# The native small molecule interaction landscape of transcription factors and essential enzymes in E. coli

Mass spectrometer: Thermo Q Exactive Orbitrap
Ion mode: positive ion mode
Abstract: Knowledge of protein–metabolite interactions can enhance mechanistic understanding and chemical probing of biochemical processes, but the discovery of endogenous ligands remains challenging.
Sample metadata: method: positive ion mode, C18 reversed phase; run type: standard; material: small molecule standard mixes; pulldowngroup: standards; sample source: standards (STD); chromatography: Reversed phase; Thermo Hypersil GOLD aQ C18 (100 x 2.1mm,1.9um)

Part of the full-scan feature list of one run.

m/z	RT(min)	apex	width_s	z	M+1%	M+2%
742.495	9.39	3.8e4	11	-	-	-
556.530	9.40	7.6e4	23	-	-	-
644.494	9.40	5.9e4	10	-	-	-
193.131	9.40	5.7e4	48	-	-	-
664.670	9.40	5.4e4	6	-	-	-
286.931	9.40	4.4e4	14	-	-	-
310.236	9.40	3.7e4	13	-	-	-
730.352	9.42	2.2e5	9	1	35	-
906.259	9.42	1.0e5	6	1	92	60
455.226	9.42	5.6e4	29	-	-	-
181.085	9.42	5.5e4	18	-	-	-
272.951	9.42	4.9e4	11	-	-	-
353.194	9.42	4.9e4	35	-	-	-
280.941	9.42	4.2e4	20	-	-	-
341.195	9.42	3.9e4	6	-	-	-
192.008	9.42	3.7e4	9	-	-	-
219.063	9.44	4.3e4	11	-	-	-
161.096	9.44	3.6e4	18	-	-	-
257.151	9.45	4.2e4	10	-	-	-
336.250	9.45	3.8e4	12	-	-	-
477.199	9.47	4.3e4	12	-	-	-
368.334	9.49	4.1e4	18	-	-	-
195.102	9.51	4.5e4	30	-	-	-
267.231	9.51	3.6e4	13	-	-	-
155.107	9.52	4.1e4	13	-	-	-
444.338	9.54	4.7e4	21	-	-	-
586.541	9.56	6.0e4	8	-	-	-
181.085	9.56	4.5e4	11	-	-	-
613.565	9.58	9.9e4	19	1	55	-
781.942	9.58	4.5e4	16	-	-	-
221.154	9.58	3.8e4	7	-	-	-
291.157	9.61	4.1e4	13	-	-	-
327.142	9.61	3.8e4	48	-	-	-
628.499	9.63	3.8e4	8	-	-	-
291.230	9.63	3.6e4	5	-	-	-
617.512	9.65	9.4e4	10	-	-	-
577.519	9.65	6.0e4	9	-	-	-
281.100	9.65	3.5e4	10	-	-	-
219.063	9.68	3.5e4	9	-	-	-
161.096	9.68	3.3e4	8	-	-	-
577.568	9.70	6.1e4	9	-	-	-
299.258	9.72	3.8e4	13	-	-	-
181.086	9.74	4.8e4	18	-	-	-
643.527	9.76	3.6e4	5	-	-	-
257.151	9.77	4.3e4	15	-	-	-
283.225	9.77	3.4e4	8	-	-	-
921.971	9.79	3.9e4	17	-	-	-
177.127	9.79	3.7e4	11	-	-	-
444.338	9.86	4.0e4	13	-	-	-
625.648	9.86	3.8e4	6	-	-	-
180.102	9.88	3.8e4	20	-	-	-
